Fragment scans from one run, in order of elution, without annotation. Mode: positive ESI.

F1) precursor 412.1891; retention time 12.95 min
409.220 5
371.163 100
216.952 6
129.988 15
74.097 13
62.082 5

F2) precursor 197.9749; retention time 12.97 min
180.044 4
142.159 28
129.988 83
90.977 10
85.998 10
62.982 100
50.928 4

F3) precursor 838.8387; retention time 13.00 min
651.323 3
618.660 3
430.914 4
362.927 18
329.763 3
303.341 6
303.303 5
294.938 5
226.952 100
217.745 17
171.150 9
158.964 50
154.122 14
129.988 6
90.977 48
83.995 3
74.097 5

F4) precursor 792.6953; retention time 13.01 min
792.695 100
704.379 2
513.440 31
511.423 33
306.190 1
303.863 1
303.351 1
303.317 3
226.949 2
164.921 2
158.965 2
90.977 2
88.075 4
82.026 1
80.948 1
64.056 1

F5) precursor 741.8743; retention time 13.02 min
303.999 6
303.332 16
265.962 93
226.952 82
197.975 31
158.964 48
129.988 100
117.146 6
105.939 6
90.977 71
81.964 7
62.982 12

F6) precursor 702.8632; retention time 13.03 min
371.162 2
362.926 6
294.940 4
226.952 100
158.964 58
129.987 7
90.977 69

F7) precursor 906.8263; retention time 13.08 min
430.914 10
362.926 23
294.938 9
265.961 7
226.952 100
217.819 14
217.793 6
181.948 3
158.964 51
129.988 7
90.977 34
76.031 3

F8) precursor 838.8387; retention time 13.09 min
430.915 6
378.053 3
362.927 19
303.337 4
294.939 7
286.331 3
265.963 4
247.983 3
226.952 100
158.964 45
129.988 6
90.977 50
59.896 3

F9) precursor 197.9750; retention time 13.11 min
142.159 22
129.988 75
90.977 6
90.055 4
85.998 17
69.071 4
64.987 3
62.982 100
53.933 3

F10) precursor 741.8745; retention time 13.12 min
401.935 5
265.962 100
226.952 70
197.975 29
158.964 48
129.988 88
90.977 64
62.982 7

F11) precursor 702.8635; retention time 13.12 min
371.162 2
362.926 6
294.939 3
265.961 2
226.951 100
217.853 3
217.828 4
158.964 56
129.988 5
90.977 72
89.060 2

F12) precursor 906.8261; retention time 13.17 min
702.423 4
430.915 6
362.925 19
300.284 4
294.938 8
265.962 5
226.951 100
224.243 5
158.964 54
139.978 3
129.988 9
90.977 44

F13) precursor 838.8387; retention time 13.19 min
802.271 3
430.916 3
362.927 21
304.974 3
303.319 4
294.939 6
265.963 3
226.952 100
212.112 3
158.964 44
129.988 4
90.977 45
87.082 3
84.083 2
74.097 3

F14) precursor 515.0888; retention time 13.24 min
379.111 8
352.154 5
311.126 100
158.964 2
142.939 26
90.977 13

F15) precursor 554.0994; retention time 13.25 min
352.152 5
351.119 8
311.126 100
259.270 4
224.228 6
142.939 23
129.988 21
90.977 6
74.097 10
62.982 8

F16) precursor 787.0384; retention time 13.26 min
447.102 25
379.114 35
371.163 7
311.126 100
303.337 6
226.952 9
216.773 6
216.748 20
167.853 3
158.964 11
142.939 14
90.977 15
74.097 4

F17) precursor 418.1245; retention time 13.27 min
352.151 6
311.126 100
303.331 8
300.846 3
217.252 16
168.045 3
142.939 57
129.988 20
85.998 3
62.983 17

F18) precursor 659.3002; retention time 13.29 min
659.296 7
641.850 5
485.262 4
371.163 100
311.126 34
224.231 7
142.939 14
100.038 5

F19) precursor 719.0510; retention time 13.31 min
447.100 12
379.112 31
371.163 37
311.126 100
303.347 10
303.311 10
226.951 5
199.181 16
197.053 5
193.946 4
182.154 31
158.964 11
142.939 13
90.977 25

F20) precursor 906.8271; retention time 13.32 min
620.670 5
476.259 5
430.916 9
371.160 5
362.926 22
309.024 5
303.323 11
294.940 5
292.199 4
226.951 100
158.964 46
129.988 6
90.977 47
77.008 5
74.097 5

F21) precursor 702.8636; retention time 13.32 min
523.423 2
371.161 4
362.926 4
303.320 4
294.939 3
226.951 100
158.964 59
129.988 3
90.977 71
74.097 9

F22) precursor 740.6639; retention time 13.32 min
740.664 100
586.254 3
485.409 25
459.393 25
371.164 3
278.210 3
259.914 3
225.950 3
193.163 2
74.097 4

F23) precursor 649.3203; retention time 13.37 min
649.316 100
529.370 19
332.169 5
303.321 10
250.726 5
94.950 4

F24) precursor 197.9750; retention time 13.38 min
142.159 22
129.988 60
90.977 8
85.998 12
83.086 4
74.045 3
73.962 3
69.070 4
62.982 100
59.065 4
55.894 4
51.040 3
51.037 3

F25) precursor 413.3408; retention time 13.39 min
372.167 12
142.922 2
90.977 2
74.097 100
57.071 8

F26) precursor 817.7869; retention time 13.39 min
463.426 12
446.399 10
371.162 4
199.181 50
182.154 100
81.070 2
74.097 3

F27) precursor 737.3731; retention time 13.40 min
737.373 100
617.424 27
573.403 3
408.042 3
303.320 5
217.794 13
200.163 3
142.939 3
81.928 5
77.965 2
74.097 8

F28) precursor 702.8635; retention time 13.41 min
420.323 2
362.926 6
294.941 4
226.952 100
158.964 59
129.988 4
90.977 71

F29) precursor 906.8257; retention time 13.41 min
511.867 4
430.915 6
362.927 22
312.977 4
303.335 10
294.938 7
226.951 100
158.964 44
90.977 55
76.899 3
68.983 4

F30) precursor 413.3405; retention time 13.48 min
372.164 18
303.324 18
184.841 5
90.977 5
82.945 5
74.097 100
70.918 5
57.071 6

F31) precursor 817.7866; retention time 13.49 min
463.426 13
446.399 9
371.164 4
303.327 2
199.181 54
182.154 100
74.097 3

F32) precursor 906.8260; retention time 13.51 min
661.030 3
546.116 4
430.914 7
362.927 22
324.106 3
294.938 8
229.797 3
226.951 100
158.964 50
129.987 7
125.129 3
90.977 44

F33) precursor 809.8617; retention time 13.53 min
401.939 6
265.962 100
226.951 75
224.217 8
197.975 17
190.216 6
158.964 43
129.988 81
103.099 6
90.977 61

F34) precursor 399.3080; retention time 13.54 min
399.309 100
303.323 12
156.815 5
127.895 5
64.940 5

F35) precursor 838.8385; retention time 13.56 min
741.383 3
560.562 2
430.913 6
423.863 3
423.789 3
371.166 3
362.925 19
332.701 2
294.939 7
274.858 3
226.952 100
224.223 4
218.914 3
158.964 49
129.988 5
90.977 43

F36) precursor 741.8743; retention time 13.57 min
347.733 6
304.734 6
303.335 7
265.962 86
226.952 72
218.760 22
206.920 6
197.975 27
158.964 51
153.835 5
129.988 100
122.945 5
90.977 67
62.982 12

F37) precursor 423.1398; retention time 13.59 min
396.177 4
355.152 100
224.231 2
218.920 2
158.964 4
142.938 31
90.977 11
82.945 9

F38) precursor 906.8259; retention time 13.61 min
583.984 3
430.915 8
388.867 4
362.924 23
304.973 4
294.937 5
254.870 4
226.952 100
224.239 4
173.967 4
158.964 50
91.059 4
90.977 48

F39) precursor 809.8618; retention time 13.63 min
784.249 7
401.937 10
303.333 14
303.299 6
265.962 100
226.952 76
197.975 25
158.964 47
129.988 84
90.977 59

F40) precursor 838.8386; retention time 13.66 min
726.521 3
705.081 2
430.913 7
362.926 18
294.938 3
265.962 3
226.951 100
158.964 46
129.988 3
90.977 41

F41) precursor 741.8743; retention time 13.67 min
452.910 5
401.938 6
303.315 8
265.962 92
226.951 66
198.956 5
197.975 27
158.964 52
129.988 100
90.977 65
62.982 9
52.042 5

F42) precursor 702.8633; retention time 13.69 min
362.926 6
294.940 3
226.952 100
158.964 69
129.988 6
90.977 68

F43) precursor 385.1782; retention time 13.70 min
385.178 100
327.138 4
303.324 10
74.097 4

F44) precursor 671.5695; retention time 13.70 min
671.569 100
639.519 5
552.377 5
489.039 6
472.376 18
399.178 16
390.296 12
359.326 5
288.785 5
224.223 8
190.047 5
179.115 5
74.097 6

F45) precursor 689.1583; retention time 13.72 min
689.157 100
429.841 6
339.978 6
303.343 10
303.309 7
289.916 6
217.061 22
217.034 20

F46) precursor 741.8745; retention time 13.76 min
467.195 6
383.420 5
265.962 100
226.951 70
218.191 19
197.976 20
162.802 6
158.964 56
129.988 91
90.977 64
62.982 9

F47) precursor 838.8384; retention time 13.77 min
493.680 3
371.169 3
362.926 17
294.938 6
265.962 4
244.215 3
228.076 3
226.952 100
226.926 6
195.804 2
158.964 42
129.988 6
90.977 47
74.097 3

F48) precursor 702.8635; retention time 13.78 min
649.777 2
467.203 5
362.924 5
355.078 3
303.319 6
294.939 2
228.949 2
226.951 100
158.964 65
129.988 5
90.977 80
62.982 2

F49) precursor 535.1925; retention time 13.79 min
467.205 100
399.179 25
355.080 36
311.090 22
242.955 19
198.965 36
142.939 3
62.982 8
51.910 4

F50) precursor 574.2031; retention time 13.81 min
467.205 100
399.179 8
355.080 36
314.256 3
311.090 19
303.319 3
242.956 15
198.965 41
62.982 9
51.913 2
51.911 5
50.003 2

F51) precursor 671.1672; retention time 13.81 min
467.205 100
399.178 6
355.079 28
311.090 14
242.955 14
198.965 25
62.983 7
51.910 4

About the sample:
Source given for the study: environmental samples
Instrument: Q Exactive HF
Preparation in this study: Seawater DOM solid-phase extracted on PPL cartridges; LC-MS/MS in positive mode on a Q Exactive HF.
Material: seawater dissolved organic matter
Extract: PPL solid-phase extraction
Method: LC-MS/MS positive mode, Q Exactive HF
Setting: ocean cast 43
Dataset: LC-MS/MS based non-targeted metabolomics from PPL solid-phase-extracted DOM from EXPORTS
